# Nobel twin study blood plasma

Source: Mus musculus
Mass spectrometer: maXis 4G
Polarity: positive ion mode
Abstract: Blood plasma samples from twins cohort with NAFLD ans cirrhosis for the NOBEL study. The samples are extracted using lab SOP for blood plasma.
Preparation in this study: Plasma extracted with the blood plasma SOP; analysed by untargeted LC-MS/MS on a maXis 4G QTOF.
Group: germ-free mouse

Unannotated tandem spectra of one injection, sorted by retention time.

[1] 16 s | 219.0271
219.0296 100
203.0548 19
158.1535 7
201.1033 6
85.0471 6
132.0635 5
184.0616 3
189.1459 2
189.1232 2
177.0536 2

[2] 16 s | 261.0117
80.9491 100
203.0534 82
82.9464 17
165.0164 2
261.0126 2
245.1092 2
83.0237 2
157.0644 2
221.0638 2
216.1269 1
199.0221 1
85.0265 1
116.9966 1
130.0466 1
145.0614 1
121.1003 1
104.9844 1
205.0571 1
231.0988 1

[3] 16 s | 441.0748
80.9489 100
261.0120 47
82.9458 27
263.0098 15
225.0351 5
203.0525 3
262.0136 2
135.0030 1

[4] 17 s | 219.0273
219.0313 100
114.0585 9
84.0437 9
81.0713 8
159.0274 8
182.9965 8
184.0977 8
203.0514 8
199.0062 7
185.0141 7
132.9619 6
210.0506 6
199.9490 6
217.0034 6
179.1074 5

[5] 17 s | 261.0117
80.9491 100
203.0563 27
82.9458 21
137.0559 5
83.0225 4
130.0894 4
145.0638 4
244.0991 4
147.1153 3
201.9391 3
188.9884 3
193.0611 3
156.0995 3
218.0631 3
172.0436 2
259.1179 2
90.0551 2
245.1162 2
214.1039 1

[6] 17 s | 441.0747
80.9490 100
261.0124 40
82.9457 31
263.0088 10
225.0361 9
203.0535 8
262.0142 2
279.0336 1
265.0105 1
165.0126 1
208.0235 1

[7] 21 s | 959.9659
959.9772 100
203.0489 57
957.9751 41
922.0092 35
219.0265 30
416.8927 27
567.8937 25
411.9501 24
779.8888 24
574.4315 23
159.0326 21
320.9276 20
731.0168 20
531.0148 19
407.8737 18
597.8829 18
229.9221 16
236.0027 16
771.0424 16
871.9097 16
426.8376 16
745.9584 16
181.0334 15
586.4962 15
689.1010 15
559.9082 15
185.9255 14
598.0098 14

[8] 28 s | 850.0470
808.0019 100
809.0035 29
159.0286 17
850.0451 17
675.9819 11
245.9352 11
227.9231 6
236.9662 5
523.9585 5
248.9128 5
278.9092 5
359.9455 5
162.9640 4
225.9340 4
299.9242 4
518.9600 4
161.9818 4
340.9321 4
161.0306 4
369.9455 4
420.9418 4
614.0267 4
693.9826 4
148.9660 3
203.0539 3
256.9262 3
261.9615 3
470.9633 3

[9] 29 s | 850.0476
808.0005 100
175.9901 15
850.0369 11
809.0045 9
675.9810 7
563.9649 6
173.9915 6
227.9318 6
357.9445 6
622.0543 5
299.9396 5
164.9640 5
228.9135 5
227.8975 5
245.9374 5
250.9045 5
245.9543 5
810.0330 4
159.0310 4
203.0800 4
543.9600 4
245.0108 4
338.0539 4
324.9265 4
808.9607 4
320.9155 4
411.9416 4
428.8152 4

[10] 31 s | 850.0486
808.0044 100
809.0004 39
850.0569 26
227.9271 16
675.9799 16
236.9636 15
246.9199 13
247.9286 8
164.9549 6
149.9490 6
245.9366 6
551.4131 6
248.9176 5
810.0123 5
543.9609 5
167.9458 5
548.9731 5
583.9665 5
432.8817 4
621.9955 4
477.7387 4
159.0256 4
217.9705 4
243.9468 4
537.9231 4
386.0031 4
471.9325 4
567.4148 4

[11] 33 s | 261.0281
156.9818 100
193.0035 83
174.9931 72
138.9690 42
86.0956 37
113.9643 36
218.9582 33
219.9665 33
261.0260 32
200.9486 31
132.1017 26
216.9825 24
103.9557 22
201.0250 22
188.0275 21
85.0321 19
176.9890 19
188.9776 19
160.0851 19
182.0802 19
145.1346 18
193.0565 18
218.9330 17
182.9708 17
162.9728 16
173.9853 16
235.0100 16
236.9699 16

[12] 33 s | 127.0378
84.9612 100
127.0394 51
99.0046 12
82.0708 11
82.0188 10
75.0098 9
98.0664 8
108.0470 6
81.0355 6
110.0068 5
80.9939 4
98.0319 2

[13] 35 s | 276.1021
200.0846 100
276.1038 52
141.0129 28
202.0988 20
250.9821 17
163.0437 16
201.0875 16
156.9832 16
208.9746 15
244.0713 14
172.9548 14
191.0408 13
193.0027 13
153.9913 13
163.1465 11
157.9688 11
162.0371 11
182.0842 11
190.9577 11
132.9577 10
172.0369 10
189.9566 10
200.0283 10
241.0269 10
86.0998 10
129.0392 9
151.0336 9
168.9624 9

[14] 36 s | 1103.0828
922.0072 100
182.0822 21
923.0030 12
247.9342 7
789.9801 7
165.0581 6
136.0760 6
823.2664 4
448.8944 4
549.4711 4
228.9080 4
924.0177 4
118.0870 3
558.5652 3
677.9913 3
182.9517 3
245.9361 3
791.0175 3
570.4935 3
776.7960 3
160.0303 3
563.9592 3
136.9278 3
229.9294 3
330.7150 3
565.9510 3
665.9805 3
678.9862 3

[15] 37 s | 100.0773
100.0762 100
90.9491 9
98.0218 8
82.0676 4
81.0385 3

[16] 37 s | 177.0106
84.9609 100
149.0151 75
131.0019 45
161.0147 43
177.0101 42
102.9688 28
132.9986 21
84.9886 20
98.9759 20
159.9412 18
113.9647 18
158.9633 18
117.9345 17
128.9508 16
134.9600 15
146.9607 15
151.0099 15
114.1507 15
169.0162 15
85.0419 14
167.0310 14
159.0049 13
127.0056 9
129.9445 9
93.0322 7
123.9444 7

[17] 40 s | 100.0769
100.0763 100
82.0677 10
98.0230 10
82.9987 6
82.9287 4

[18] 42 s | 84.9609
84.9604 100
84.0189 8

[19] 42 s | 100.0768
100.0777 100
91.0092 10
88.0251 7
80.9929 6

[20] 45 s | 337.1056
337.1040 100
157.1042 19
237.1645 18
131.0014 17
174.9911 16
181.1042 16
211.9762 15
331.2375 15
297.9785 13
215.0003 12
317.0075 12
179.8813 11
277.2160 11
191.0201 11
151.0320 11
329.2035 11
261.0248 10
306.9202 10
169.8749 10
123.0844 9
221.9148 9
149.0112 8
130.0501 8
262.9627 7
247.0551 7

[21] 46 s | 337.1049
131.0011 100
254.8661 85
159.9677 78
270.9261 68
197.0573 62
235.1249 62
200.8678 58
151.1150 57
228.9720 55
313.9028 55
177.9393 52
115.9553 50
128.9523 50
166.9830 50
309.0655 50
132.1043 48
307.9471 48
315.0028 48
331.2229 45
149.0743 43
236.0049 43
321.2595 43
294.1322 40
170.9090 38
274.0008 35
244.9561 32
189.0077 30
109.1028 28

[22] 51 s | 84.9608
84.9611 100
85.0298 12
84.0499 5

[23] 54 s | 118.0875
118.0868 100
99.0457 6
90.9471 4
85.9432 4
101.0228 4
106.9426 3

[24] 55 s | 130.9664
84.9606 100
86.0983 16
102.9708 13
104.0097 6
90.9611 3
102.0542 2

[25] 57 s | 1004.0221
943.9856 100
944.9887 25
861.0714 13
916.5612 12
88.1143 11
172.8893 10
950.2163 9
480.9731 9
137.0509 9
622.0734 8
803.4369 8
859.3100 8
922.0174 8
640.8334 8
380.7518 6
291.0438 6
817.7667 6
574.9483 6
340.9177 5
677.9777 5
675.6854 5
943.8268 5
943.8688 5
523.0251 4
709.7275 4
743.7609 4
622.0101 4
848.7565 4

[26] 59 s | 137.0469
137.0471 100
118.9465 29
119.9466 14
114.0302 14
132.0274 10
110.0330 9
129.9396 8
86.9763 8
126.0465 8
107.0110 7
90.9480 7
119.0355 7
100.9565 7
104.9937 7
82.0421 6
128.9384 6
97.9694 6
120.9467 6
127.9435 5
130.9944 5

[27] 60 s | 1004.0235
943.9951 100
944.9955 35
946.0311 18
735.5173 16
272.8903 15
581.0205 14
343.9555 13
986.2232 12
85.0824 12
423.9204 12
680.1163 12
697.8925 11
943.8817 11
635.4515 10
746.3501 10
769.9476 10
818.7635 10
659.4554 10
668.2371 10
949.3324 9
464.8991 9
149.9500 8
420.4700 8
597.8048 8
592.0039 8
326.7721 7
675.9695 7
789.9892 7

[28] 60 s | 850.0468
808.0034 100
808.9998 21
850.0533 14
810.0126 6
317.9420 6
232.9245 5
319.9415 5
320.9192 5
533.7345 5
185.9480 5
209.2370 5
543.9653 5
655.9924 5
696.4374 4
294.9824 4
189.9472 4
295.9240 4
598.8219 4
175.9901 4
454.9429 4
542.8430 4
612.8745 4
684.3026 4
665.4696 4
698.2274 4
207.9368 3
213.9158 3
227.9289 3

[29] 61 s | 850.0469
808.0007 100
850.0394 26
809.0004 24
233.0842 9
248.9188 8
675.9730 8
452.9402 6
227.9283 5
173.9920 5
809.9991 5
555.9308 5
245.9330 4
451.9428 4
324.9359 4
657.3847 4
698.4130 4
563.9675 4
247.9296 4
267.0090 4
764.6571 4
164.9603 4
215.0120 4
671.3358 4
729.6755 4
543.9640 3
289.3401 3
678.2888 3
208.9612 3

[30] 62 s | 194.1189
164.9841 100
84.9625 94
130.9663 65
166.9912 59
153.9509 46
107.9603 44
174.9922 32
146.9412 30
149.0121 30
110.0667 28
151.9529 25
148.9894 23
129.9812 23
159.0006 22
128.9886 20
131.0052 19
162.9692 19
120.9849 18
152.9388 17
143.0495 17
89.0595 16
131.0286 16
134.9021 16
148.9756 16
164.9465 16
194.1209 16
83.0829 15
139.0757 15

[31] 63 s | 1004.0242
943.9930 100
944.9937 39
463.1898 13
589.6435 12
499.9900 11
424.3096 11
961.9243 10
441.0100 10
762.9343 10
789.9902 9
447.3509 9
400.8442 9
713.4290 8
723.3470 8
772.9446 8
854.8116 7
946.0144 7
772.0097 7
348.8663 7
606.7748 7
966.1724 7
291.0679 6
793.8349 6
1001.9103 6
471.9605 5
502.8930 5
622.0294 5
628.7750 5

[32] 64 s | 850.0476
808.0022 100
850.0447 21
809.0046 20
543.9545 8
563.9536 5
324.9312 4
377.0168 4
236.9576 4
809.9812 3
329.9822 3
622.0094 3
162.9629 3
316.9481 3
695.4191 3
291.9400 3
342.0215 3
682.7407 3
246.9224 3
464.8317 3
349.9357 3
775.4153 3
109.0657 3
207.0828 3
245.9319 3
249.8983 3
295.9299 3
560.8010 3
651.9268 3

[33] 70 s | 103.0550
103.0546 100
84.9607 56
95.0494 11
85.0318 7
97.0290 7
91.0210 7

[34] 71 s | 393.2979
393.2950 100
242.9133 18
267.9976 15
309.9310 13
204.9298 12
335.2011 12
127.8880 12
280.9090 11
194.9430 11
175.0293 11
307.0880 11
314.2470 10
329.1927 10
118.0487 10
184.0276 10
229.8780 10
274.1125 10
292.9233 10
174.9349 10
331.1932 10
233.0007 9
267.1666 9
317.9508 9
366.9047 9
297.8460 9
276.9892 8
365.1450 8
232.9258 7

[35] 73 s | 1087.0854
922.0217 100
923.0176 29
166.0837 18
790.0001 15
565.9550 11
655.9493 9
238.9566 9
167.0870 9
149.0607 8
419.9337 8
1033.8925 8
566.9346 8
327.9808 7
894.3641 7
299.9228 7
547.8207 7
689.7145 7
878.7637 7
413.9398 7
530.6652 7
762.3531 7
865.9077 7
175.9854 6
1014.6938 6
644.6917 6
860.7005 6
229.9227 6
787.5419 6

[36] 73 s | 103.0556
84.9599 100
103.0546 80
88.0218 13
77.0342 10
97.0307 10
83.9287 8
85.9610 7
84.9339 3

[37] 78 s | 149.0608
84.9604 100
102.9703 12
103.0548 8
131.0486 8
131.9515 8
149.0623 6
130.9680 6
120.9829 6
87.0411 5
134.9758 5
140.9614 5
103.9701 4
113.9404 4
133.0149 4
125.9882 4
130.9296 4
132.0072 4
88.9520 4
102.9135 4
133.1003 4
131.0004 3
85.1080 3
89.0595 3
101.9532 3
131.9296 3
88.0106 2

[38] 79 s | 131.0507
84.9604 100
103.0546 43
131.0507 14
104.0588 13
88.9542 8
89.0358 8
112.9582 7
113.9627 7
80.9928 7
102.9698 6
114.0925 4

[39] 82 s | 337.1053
337.1027 100
95.0881 40
237.1189 21
131.0005 20
136.9323 20
187.0240 20
308.8456 18
326.7718 17
250.9764 17
84.0466 16
188.0353 16
188.9171 16
289.9943 16
312.9410 16
230.8722 15
308.9128 15
289.0742 15
166.0863 14
247.0813 13
295.0186 13
140.9636 12
254.9581 12
169.0008 11
222.8277 11
335.1811 11
246.8793 10
250.9470 10
274.9161 10

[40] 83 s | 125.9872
84.9610 100
102.9703 12
99.0050 7
99.0423 4
101.0181 4
103.9956 3
81.0333 3
85.9634 3
89.9327 2
109.0275 2
108.9816 2
90.9059 1

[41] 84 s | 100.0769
100.0765 100
84.9613 11
83.0487 5

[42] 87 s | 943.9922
943.9910 100
620.7590 11
372.2307 9
647.0851 8
114.0357 6
338.8008 6
577.7202 6
731.8333 6
789.7844 5
795.7966 5
303.8938 5
493.7743 5
677.7327 5
739.8146 5
504.7932 4
622.0182 4
602.0465 4
685.8750 4
732.1706 3
516.8318 3
269.9269 2

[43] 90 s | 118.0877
118.0874 100
113.0389 4
100.9345 4
106.9972 4
78.9836 4
85.0287 4
84.9648 3
101.0238 3
99.9291 3
90.9509 3
114.8947 2

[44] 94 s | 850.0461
808.0011 100
850.0494 23
808.9991 13
675.9847 9
235.9784 9
543.9686 7
679.3575 6
696.0187 6
846.5549 6
175.9955 6
807.9232 5
248.9150 5
471.9571 5
531.9073 5
598.8116 5
563.9644 5
237.9734 5
370.9485 5
655.9660 5
155.9814 4
667.2938 4
810.0126 4
346.9338 4
710.2444 4
676.9825 4
185.9480 4
342.9353 4
531.8677 4

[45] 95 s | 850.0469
808.0024 100
809.0019 12
850.0497 11
233.0832 10
369.9515 6
241.9467 6
173.9940 6
227.9266 6
235.9732 5
335.9519 5
482.0074 5
299.9248 4
359.9462 4
370.7450 4
699.3844 4
127.9796 4
157.0644 4
268.9294 4
602.0305 4
375.7854 4
543.9673 4
138.0703 4
145.9959 4
333.9415 4
635.9600 4
710.7781 4
503.0108 4
734.7111 4

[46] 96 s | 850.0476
808.0016 100
850.0419 14
809.0027 11
583.9799 8
248.9194 8
299.9326 8
236.9585 6
431.9528 6
139.9885 5
207.9187 5
694.9957 5
321.8846 5
354.0372 5
562.0366 5
542.8670 5
212.9134 5
810.0077 5
775.0471 5
246.9233 4
307.0626 4
453.9051 4
635.9572 4
228.9144 4
315.1668 4
676.9852 4
695.9830 4
208.9657 4
227.1002 4

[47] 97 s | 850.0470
808.0032 100
850.0380 24
809.0023 19
225.9322 11
675.9831 10
648.2130 7
411.9424 7
807.9040 7
440.0185 6
676.9965 6
227.9259 6
220.9655 6
320.9401 6
619.9753 6
695.1507 6
548.9577 5
232.9253 5
249.9019 5
655.9938 5
261.9638 5
307.0657 5
670.7676 5
810.0079 5
228.1325 4
319.8180 4
623.8357 4
693.9915 4
249.0049 4

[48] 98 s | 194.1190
84.9612 100
135.0465 82
194.1196 67
174.9925 47
166.9932 42
148.9843 36
131.0034 35
118.9414 28
149.0155 25
178.9628 23
164.9897 21
169.9820 21
146.9381 20
136.9527 20
130.9631 19
87.0426 19
88.9524 19
165.0084 19
102.9320 18
107.9653 18
116.9651 18
170.9947 18
160.9519 18
100.9975 17
153.9543 17
100.9696 17
167.0199 17
177.0099 17

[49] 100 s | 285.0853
153.0409 100
133.0481 16
136.0147 14
283.2659 13
239.0246 10
244.9459 10
194.0691 9
166.9473 9
167.0106 8
151.0074 7
87.0468 7
83.0872 6
238.0812 6
111.1185 6
137.0143 6
230.0566 6
163.1478 6
101.0647 6
154.0452 6
134.0530 5
193.9980 5
269.2111 5
115.0363 5
205.1974 5
209.0810 5
212.0090 5
227.0151 5
138.9427 5

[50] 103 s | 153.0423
153.0435 100
136.0154 68
107.9623 41
135.9429 40
134.9420 26
84.9435 21
126.9465 21
98.0334 19
88.9523 19
141.9751 17
116.9311 17
145.9379 13
112.9906 13
118.9275 12
117.9319 11

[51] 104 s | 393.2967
393.2952 100
375.1839 11
208.9968 11
352.0622 11
184.0769 9
153.0361 9
228.9971 9
262.9789 9
335.1859 8
338.9901 8
198.9973 8
206.9900 8
220.8509 8
290.0513 8
131.0029 7
237.9150 7
313.0421 7
346.8737 7
288.8659 7
337.0924 7
357.8345 7
326.9962 7
243.0788 6
343.2627 5
343.9012 4
329.1708 4
